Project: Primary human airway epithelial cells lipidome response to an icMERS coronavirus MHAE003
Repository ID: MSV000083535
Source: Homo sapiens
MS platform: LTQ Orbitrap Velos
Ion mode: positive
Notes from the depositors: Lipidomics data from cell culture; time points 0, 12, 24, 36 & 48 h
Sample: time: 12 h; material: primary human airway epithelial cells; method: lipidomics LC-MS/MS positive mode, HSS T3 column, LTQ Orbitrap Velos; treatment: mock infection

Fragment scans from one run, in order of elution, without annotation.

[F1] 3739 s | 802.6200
	184.141(105)
	659.813(78)
	660.877(130)
	661.839(1000)
	662.550(41)
	785.047(40)

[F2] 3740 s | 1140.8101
	476.494(314)
	528.415(430)
	554.574(447)
	556.400(427)
	564.363(593)
	580.550(559)
	888.956(568)
	944.019(307)
	999.982(322)
	1004.179(561)
	1029.186(624)
	1100.165(463)
	1123.352(1000)
	1124.276(516)

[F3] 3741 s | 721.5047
	184.128(1000)
	579.780(93)
	580.752(107)
	634.818(75)
	660.831(81)
	663.906(186)
	665.826(134)
	676.043(126)
	676.939(112)
	685.878(140)
	686.962(273)
	702.899(353)
	703.856(562)
	704.866(140)

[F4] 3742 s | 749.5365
	184.073(1000)
	185.148(171)
	493.674(83)
	597.685(81)
	607.846(84)
	608.810(295)
	637.655(78)
	689.937(79)
	693.089(107)
	693.842(542)
	704.000(76)
	730.920(213)
	731.974(327)
	733.030(114)

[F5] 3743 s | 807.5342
	184.073(72)
	246.088(94)
	545.317(152)
	601.371(59)
	695.420(518)
	751.483(1000)
	807.545(483)

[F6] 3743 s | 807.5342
	601.684(41)
	695.677(94)
	751.696(1000)
	764.816(54)
	789.941(111)

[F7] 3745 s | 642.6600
	296.330(625)
	297.334(1000)
	469.479(550)
	470.482(592)
	483.495(641)
	484.498(784)
	497.511(508)
	498.513(656)
	511.527(418)
	512.530(627)
	526.546(564)
	540.560(669)
	554.577(444)
	624.654(957)

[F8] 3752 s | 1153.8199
	544.728(412)
	602.807(235)
	668.637(239)
	671.208(221)
	681.868(308)
	863.150(275)
	908.254(314)
	911.958(277)
	971.090(325)
	1015.487(402)
	1041.320(327)
	1042.069(429)
	1118.283(577)
	1136.227(1000)

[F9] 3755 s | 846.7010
	184.073(1000)
	185.076(214)
	186.077(165)
	661.607(223)

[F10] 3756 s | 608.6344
	95.085(129)
	282.315(176)
	284.294(166)
	285.298(138)
	296.331(1000)
	297.334(238)
	300.325(130)
	341.360(198)
	351.381(201)
	352.392(782)
	552.331(215)
	589.656(338)
	590.609(325)
	590.680(325)

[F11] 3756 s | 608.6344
	551.647(144)
	552.567(321)
	589.903(306)
	590.881(1000)
	591.727(146)

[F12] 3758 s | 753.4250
	390.354(541)
	628.872(897)
	629.870(650)
	640.838(136)
	692.974(139)
	693.883(162)
	695.802(153)
	696.840(756)
	697.827(774)
	709.824(901)
	710.818(499)
	734.913(521)
	735.898(1000)
	736.760(122)

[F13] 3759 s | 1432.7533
	579.933(477)
	703.296(431)
	880.288(408)
	973.198(349)
	1069.168(1000)
	1164.105(399)
	1208.000(786)
	1229.253(338)
	1230.211(393)
	1397.592(379)
	1399.477(364)
	1414.539(549)
	1415.266(489)
	1415.918(794)

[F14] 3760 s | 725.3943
	340.105(570)
	669.729(42)
	706.368(57)
	707.746(299)
	708.549(1000)

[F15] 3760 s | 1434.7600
	351.758(111)
	525.110(120)
	594.795(173)
	764.335(96)
	844.072(484)
	869.224(495)
	873.905(435)
	947.637(101)
	1008.875(92)
	1094.659(90)
	1134.161(179)
	1181.075(138)
	1407.598(113)
	1427.593(1000)

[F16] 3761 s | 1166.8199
	509.920(344)
	553.556(344)
	555.719(616)
	564.664(735)
	601.774(290)
	768.304(288)
	934.124(315)
	959.401(589)
	963.312(385)
	1003.134(468)
	1054.322(332)
	1055.194(1000)
	1109.036(255)
	1149.359(383)

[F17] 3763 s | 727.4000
	340.202(330)
	341.190(157)
	342.194(99)
	670.771(75)
	707.547(46)
	708.891(447)
	709.654(1000)
	710.580(378)

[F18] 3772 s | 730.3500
	184.073(324)
	339.289(1000)
	340.292(109)
	364.260(45)
	367.320(250)
	392.291(133)
	730.349(199)

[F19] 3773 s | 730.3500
	364.401(261)
	390.443(165)
	391.428(158)
	392.477(1000)
	711.895(145)
	712.839(273)

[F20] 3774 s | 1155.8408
	430.985(494)
	498.593(619)
	555.596(631)
	569.703(402)
	595.767(630)
	818.040(485)
	899.878(427)
	914.089(592)
	966.797(504)
	1044.521(1000)
	1094.069(856)
	1111.563(593)
	1122.312(761)
	1138.099(883)

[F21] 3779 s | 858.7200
	184.160(378)
	603.801(44)
	673.866(1000)
	695.017(119)
	696.069(341)
	696.946(992)
	746.081(46)
	799.977(73)
	840.202(63)
	841.062(409)
	841.809(49)

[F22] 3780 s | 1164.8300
	543.526(190)
	560.733(157)
	561.714(170)
	582.671(142)
	640.859(196)
	641.949(158)
	660.948(183)
	678.966(1000)
	933.235(144)
	1001.139(143)
	1003.014(510)
	1105.223(191)
	1133.293(153)
	1147.274(348)

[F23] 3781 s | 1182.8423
	259.258(344)
	469.548(334)
	578.463(461)
	580.473(309)
	597.860(403)
	697.107(589)
	818.908(342)
	840.832(495)
	859.002(332)
	915.079(361)
	954.479(335)
	1071.202(326)
	1164.185(564)
	1165.095(1000)

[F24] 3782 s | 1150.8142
	548.761(599)
	591.534(275)
	641.927(327)
	645.938(291)
	646.912(503)
	664.025(453)
	664.970(660)
	926.264(298)
	1012.186(364)
	1038.243(423)
	1039.231(624)
	1119.301(569)
	1132.638(545)
	1133.343(1000)

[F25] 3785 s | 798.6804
	184.161(298)
	459.486(90)
	618.847(68)
	657.771(1000)
	686.882(43)
	739.782(141)
	780.925(548)

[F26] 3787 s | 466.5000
	99.134(688)
	112.998(641)
	127.169(747)
	141.119(722)
	155.191(965)
	197.237(710)
	211.269(630)
	253.297(1000)
	281.306(570)
	356.437(477)
	422.664(426)
	430.698(532)

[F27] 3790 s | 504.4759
	135.174(174)
	223.228(106)
	446.651(48)
	447.765(52)
	460.824(59)
	462.691(50)
	472.769(63)
	485.756(398)
	486.817(1000)
	488.500(64)

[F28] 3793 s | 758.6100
	184.179(67)
	364.384(1000)
	365.085(62)
	367.453(81)
	392.432(302)
	395.484(378)
	641.892(81)
	740.840(232)

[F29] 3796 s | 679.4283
	170.154(41)
	282.278(46)
	300.287(42)
	455.179(167)
	511.242(1000)

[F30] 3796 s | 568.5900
	95.085(45)
	267.268(887)
	268.271(1000)
	269.274(216)
	296.299(53)
	296.330(225)
	298.310(50)
	300.325(154)
	301.328(49)
	312.325(45)
	532.541(74)
	534.560(513)
	549.578(64)
	550.591(84)

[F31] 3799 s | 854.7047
	184.073(1000)
	185.077(97)
	671.613(233)
	795.606(123)

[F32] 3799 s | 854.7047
	184.109(137)
	669.885(64)
	712.854(49)
	713.953(387)
	741.938(98)
	742.943(94)
	767.673(79)
	794.912(191)
	795.864(1000)
	796.938(65)
	836.181(87)
	837.028(321)
	837.963(60)

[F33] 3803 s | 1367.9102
	520.660(553)
	547.675(388)
	592.525(422)
	744.765(364)
	765.785(662)
	795.458(408)
	820.891(448)
	821.801(603)
	822.765(912)
	1148.475(360)
	1170.486(350)
	1331.469(343)
	1349.598(1000)
	1350.290(600)

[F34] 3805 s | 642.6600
	353.397(55)
	413.417(88)
	414.421(66)
	427.433(45)
	428.436(40)
	437.490(43)
	438.494(39)
	483.496(126)
	484.499(137)
	498.515(41)
	596.624(47)
	623.653(52)
	624.656(135)
	642.667(1000)

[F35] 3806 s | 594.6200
	267.268(141)
	295.299(268)
	309.326(87)
	310.309(394)
	311.313(279)
	323.330(135)
	327.336(118)
	328.339(87)
	338.340(20)
	576.606(62)
	594.617(1000)

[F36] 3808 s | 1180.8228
	538.963(369)
	568.605(533)
	574.714(425)
	576.822(354)
	585.751(349)
	620.724(755)
	694.812(863)
	853.105(356)
	930.947(464)
	946.432(400)
	1110.376(399)
	1121.275(615)
	1162.381(474)
	1163.409(1000)

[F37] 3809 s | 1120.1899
	264.267(131)
	265.272(55)
	496.544(646)
	624.664(1000)

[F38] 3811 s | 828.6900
	184.129(1000)
	185.080(197)
	546.633(41)
	586.921(44)
	643.870(152)
	686.006(70)
	686.770(60)
	687.964(719)
	716.993(55)
	741.576(71)
	769.036(118)
	769.904(55)
	810.922(652)
	812.026(53)

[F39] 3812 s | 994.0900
	240.268(60)
	268.300(88)
	269.303(67)
	296.331(54)
	297.334(47)
	479.538(47)
	496.545(508)
	497.548(1000)
	498.551(501)

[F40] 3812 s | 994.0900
	496.754(544)
	497.726(1000)
	498.713(468)

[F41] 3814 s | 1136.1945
	299.316(42)
	412.413(153)
	468.474(50)
	482.492(89)
	496.544(1000)
	622.648(57)
	640.658(484)

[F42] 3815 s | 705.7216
	184.167(284)
	564.794(98)
	575.900(57)
	579.683(81)
	593.518(94)
	646.036(114)
	647.850(161)
	649.614(535)
	650.551(58)
	669.981(93)
	674.005(72)
	686.967(522)
	687.926(1000)
	688.878(226)

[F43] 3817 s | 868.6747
	184.121(925)
	371.265(49)
	496.716(338)
	497.721(1000)
	498.742(801)
	499.686(144)
	661.873(65)
	683.828(332)
	781.852(77)
	808.939(85)
	809.860(108)
	850.176(61)
	851.081(144)

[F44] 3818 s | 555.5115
	145.140(47)
	173.173(263)
	201.196(1000)
	202.196(187)
	219.201(85)
	537.711(68)
	538.727(81)

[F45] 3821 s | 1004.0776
	496.669(942)
	508.723(1000)
	986.113(166)
	1004.082(132)

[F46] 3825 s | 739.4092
	340.080(552)
	585.853(76)
	608.962(93)
	614.846(124)
	615.920(140)
	619.835(74)
	640.787(124)
	680.955(79)
	681.951(124)
	682.768(183)
	683.818(333)
	720.909(541)
	721.920(1000)
	722.580(996)

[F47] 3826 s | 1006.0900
	403.271(536)
	431.302(1000)
	496.544(509)
	497.549(109)
	498.549(43)
	508.541(45)
	509.549(121)
	510.561(461)

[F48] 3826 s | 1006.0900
	403.478(487)
	431.450(1000)
	432.473(62)
	479.426(42)
	496.741(893)
	497.683(161)
	498.835(109)
	508.808(68)
	509.729(169)
	510.781(958)
	974.120(41)
	988.175(193)
	989.232(75)

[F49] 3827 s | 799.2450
	184.145(1000)
	544.673(117)
	615.920(106)
	658.827(934)
	659.870(596)
	711.813(67)
	725.901(63)
	740.113(85)
	740.837(96)
	741.862(72)
	754.089(96)
	756.483(67)
	782.025(426)
	783.000(333)

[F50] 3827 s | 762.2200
	149.044(233)
	151.041(89)
	184.073(1000)
	185.076(117)
	221.084(96)
	281.050(106)
	283.047(123)
	299.061(159)
	300.061(136)
	301.058(246)
	357.066(94)
	359.029(101)
	361.025(174)
	417.033(106)

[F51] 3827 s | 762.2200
	184.234(376)
	281.212(599)
	282.186(532)
	283.216(957)
	284.195(278)
	285.207(215)
	431.302(559)
	432.275(276)
	433.289(411)
	504.336(254)
	505.325(1000)
	506.324(797)
	507.279(973)
	620.843(448)

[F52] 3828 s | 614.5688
	118.122(89)
	292.299(85)
	297.335(56)
	329.324(54)
	356.351(130)
	357.355(186)
	358.360(53)
	384.383(73)
	385.386(167)
	496.545(235)
	497.548(1000)
	502.352(75)
	558.415(230)
	595.616(50)

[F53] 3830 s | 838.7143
	146.981(156)
	184.073(65)
	207.997(53)
	654.613(124)
	655.618(1000)
	779.611(409)

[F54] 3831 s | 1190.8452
	586.641(299)
	588.754(329)
	590.740(585)
	604.652(306)
	630.908(323)
	685.943(446)
	704.967(681)
	1029.173(431)
	1078.484(319)
	1079.299(841)
	1131.255(379)
	1159.299(369)
	1172.681(278)
	1173.482(1000)

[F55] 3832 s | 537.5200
	99.113(57)
	141.160(99)
	281.299(553)
	282.305(93)
	477.818(45)
	481.727(45)
	495.833(47)
	501.777(109)
	504.278(201)
	508.760(301)
	509.754(273)
	518.748(664)
	519.740(1000)
	520.380(494)

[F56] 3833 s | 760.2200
	149.045(843)
	184.073(551)
	221.084(397)
	225.043(374)
	281.051(534)
	299.061(1000)
	300.061(378)
	301.058(498)
	355.069(354)
	359.028(670)
	360.027(319)
	361.025(552)
	415.035(323)
	417.034(462)

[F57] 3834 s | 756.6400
	95.086(47)
	109.101(44)
	184.073(1000)
	264.270(47)
	339.289(110)
	364.262(61)
	365.304(441)
	367.320(354)
	390.275(67)
	392.285(44)
	393.335(486)
	625.668(322)
	700.425(50)

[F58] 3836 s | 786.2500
	184.073(1000)
	393.334(165)
	394.338(211)
	395.351(128)
	396.354(141)
	421.367(57)
	422.370(80)

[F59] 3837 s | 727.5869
	364.389(510)
	365.368(133)
	390.366(313)
	391.372(136)
	595.856(211)
	596.802(995)
	667.746(75)
	668.892(132)
	669.783(174)
	670.697(662)
	671.720(468)
	708.844(478)
	709.874(1000)
	710.790(95)

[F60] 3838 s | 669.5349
	501.348(89)
	557.410(1000)
	613.473(451)
	669.538(130)

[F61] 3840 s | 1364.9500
	642.407(115)
	678.854(265)
	776.953(188)
	789.221(122)
	798.889(138)
	800.371(186)
	805.002(236)
	870.335(139)
	891.551(154)
	951.303(165)
	1036.629(239)
	1142.405(153)
	1303.977(236)
	1347.572(1000)

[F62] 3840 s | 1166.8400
	526.540(673)
	578.618(587)
	582.729(803)
	911.056(707)
	920.658(575)
	1019.295(563)
	1031.569(706)
	1037.376(609)
	1055.222(614)
	1087.153(536)
	1089.147(911)
	1107.562(532)
	1134.608(674)
	1149.335(1000)

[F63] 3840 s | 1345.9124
	703.840(255)
	742.804(444)
	761.620(275)
	816.152(252)
	891.051(323)
	901.080(270)
	1023.742(315)
	1041.230(350)
	1050.234(543)
	1055.097(251)
	1075.174(1000)
	1156.637(251)
	1224.529(420)
	1265.505(406)

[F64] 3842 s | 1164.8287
	510.106(245)
	548.684(225)
	562.601(1000)
	579.763(318)
	658.666(399)
	660.877(410)
	705.952(399)
	840.984(319)
	899.952(335)
	940.313(392)
	1001.185(245)
	1121.244(260)
	1133.145(326)
	1147.205(591)

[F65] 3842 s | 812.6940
	184.084(755)
	606.745(42)
	628.800(45)
	633.910(115)
	672.819(93)
	795.919(1000)

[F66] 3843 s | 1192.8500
	514.776(397)
	552.891(348)
	567.777(460)
	588.616(317)
	615.675(311)
	632.715(468)
	640.946(799)
	700.206(416)
	1031.055(600)
	1039.375(301)
	1070.248(313)
	1081.376(1000)
	1163.188(322)
	1175.285(923)

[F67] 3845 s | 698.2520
	149.045(668)
	167.055(229)
	221.084(1000)
	225.042(958)
	227.021(54)
	239.094(640)
	281.050(300)
	295.102(373)
	299.061(546)
	313.113(70)
	355.069(118)
	369.121(153)

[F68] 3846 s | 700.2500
	149.044(784)
	167.055(236)
	221.084(1000)
	222.084(264)
	223.080(277)
	225.042(886)
	226.042(204)
	227.039(307)
	239.094(603)
	281.051(247)
	295.102(370)
	297.099(214)
	299.060(386)
	301.058(231)

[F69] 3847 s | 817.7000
	184.177(1000)
	185.161(208)
	186.145(84)
	632.822(73)
	799.996(242)

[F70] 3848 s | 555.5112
	173.143(289)
	201.224(1000)
	217.240(41)
	219.265(80)
	499.483(45)
	537.715(96)
	538.795(76)

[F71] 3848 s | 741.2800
	599.807(186)
	600.678(99)
	609.790(281)
	624.832(116)
	629.791(154)
	680.933(97)
	681.797(108)
	683.016(246)
	683.942(243)
	684.862(110)
	685.815(191)
	722.871(796)
	723.895(1000)
	725.065(122)

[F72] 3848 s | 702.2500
	221.230(312)
	222.182(140)
	223.208(355)
	295.267(181)
	296.263(189)
	297.260(353)
	298.217(126)
	369.264(123)
	370.325(166)
	371.292(473)
	372.268(225)
	373.284(229)
	684.077(448)
	685.222(1000)

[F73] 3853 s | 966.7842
	282.304(997)
	308.352(1000)
	405.415(154)
	469.783(224)
	470.848(154)
	497.759(195)
	596.909(502)
	597.788(166)
	812.018(139)
	855.083(336)
	906.831(186)
	948.150(522)
	949.189(758)
	950.122(171)

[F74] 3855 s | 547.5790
	137.159(82)
	151.191(89)
	181.183(67)
	219.276(113)
	222.263(185)
	223.255(46)
	305.298(48)
	463.699(52)
	473.716(78)
	491.737(81)
	511.711(73)
	528.756(151)
	529.748(1000)
	530.681(114)

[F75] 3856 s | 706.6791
	124.112(48)
	132.867(45)
	184.073(1000)
	185.078(122)
	204.032(53)
	215.794(49)
	561.418(50)
	565.138(48)
	623.653(182)
	651.510(76)

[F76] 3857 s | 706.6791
	184.159(541)
	580.606(118)
	581.557(172)
	620.894(164)
	631.791(441)
	647.951(200)
	649.292(192)
	649.943(913)
	651.859(365)
	659.984(225)
	661.911(126)
	688.912(775)
	689.877(1000)
	690.885(117)

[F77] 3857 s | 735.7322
	184.112(586)
	185.099(74)
	630.730(528)
	631.589(54)
	648.737(1000)
	675.983(70)
	677.821(160)
	679.807(112)
	700.011(71)
	700.835(61)
	702.866(55)
	716.971(224)
	717.923(418)
	718.980(187)

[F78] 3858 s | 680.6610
	95.085(60)
	252.268(48)
	264.268(374)
	265.252(144)
	282.279(567)
	300.289(546)
	318.300(231)
	363.361(53)
	644.633(203)
	662.642(1000)

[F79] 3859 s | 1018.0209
	496.729(687)
	522.702(1000)
	1000.097(116)

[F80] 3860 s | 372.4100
	282.315(59)
	283.319(219)
	284.322(299)
	285.331(55)
	286.337(22)
	300.324(23)
	301.329(155)
	302.332(260)
	353.393(14)
	372.410(1000)

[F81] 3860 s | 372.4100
	86.122(379)
	100.007(442)
	128.830(236)
	196.229(258)
	232.281(167)
	240.738(284)
	271.863(92)
	288.865(117)
	303.184(1000)
	314.337(164)
	330.119(316)
	331.170(190)
	355.268(103)

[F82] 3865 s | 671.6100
	387.286(1000)
	615.479(911)
	670.013(708)

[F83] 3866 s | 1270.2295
	608.535(172)
	669.697(183)
	687.930(170)
	709.880(359)
	790.938(184)
	837.089(233)
	921.432(285)
	997.831(241)
	1002.846(201)
	1053.601(182)
	1104.109(191)
	1108.925(175)
	1234.605(272)
	1252.321(1000)

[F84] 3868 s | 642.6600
	103.099(32)
	338.377(53)
	339.380(86)
	340.384(41)
	384.383(133)
	385.386(276)
	386.389(147)
	395.443(74)
	396.447(47)
	440.445(71)
	441.449(225)
	442.452(175)
	624.654(71)
	642.666(1000)

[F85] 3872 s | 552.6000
	216.232(6)
	272.295(9)
	282.315(17)
	295.319(7)
	296.331(49)
	298.311(7)
	300.326(146)
	301.329(12)
	356.389(7)
	522.560(12)
	524.577(14)
	534.554(43)
	534.623(10)
	552.608(1000)

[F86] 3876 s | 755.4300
	340.155(198)
	341.196(64)
	342.207(94)
	364.336(72)
	379.434(925)
	380.469(534)
	381.452(716)
	390.462(60)
	624.807(62)
	698.783(143)
	699.708(110)
	736.930(213)
	738.374(1000)
	739.129(63)

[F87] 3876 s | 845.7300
	184.139(1000)
	185.095(199)
	186.099(61)
	660.830(115)
	827.049(64)
	828.014(172)

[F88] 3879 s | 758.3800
	184.073(1000)
	367.320(71)
	395.351(156)
	758.381(380)

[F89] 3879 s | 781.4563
	95.085(43)
	109.101(56)
	120.966(66)
	146.981(754)
	634.643(112)
	635.646(56)
	656.629(1000)
	657.633(486)

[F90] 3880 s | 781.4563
	390.392(104)
	391.476(80)
	656.874(1000)
	657.845(575)
	721.770(74)
	722.688(51)
	725.820(75)
	737.813(72)
	738.772(49)
	762.983(128)
	763.877(187)

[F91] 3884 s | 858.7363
	184.073(1000)
	185.077(147)
	186.078(73)
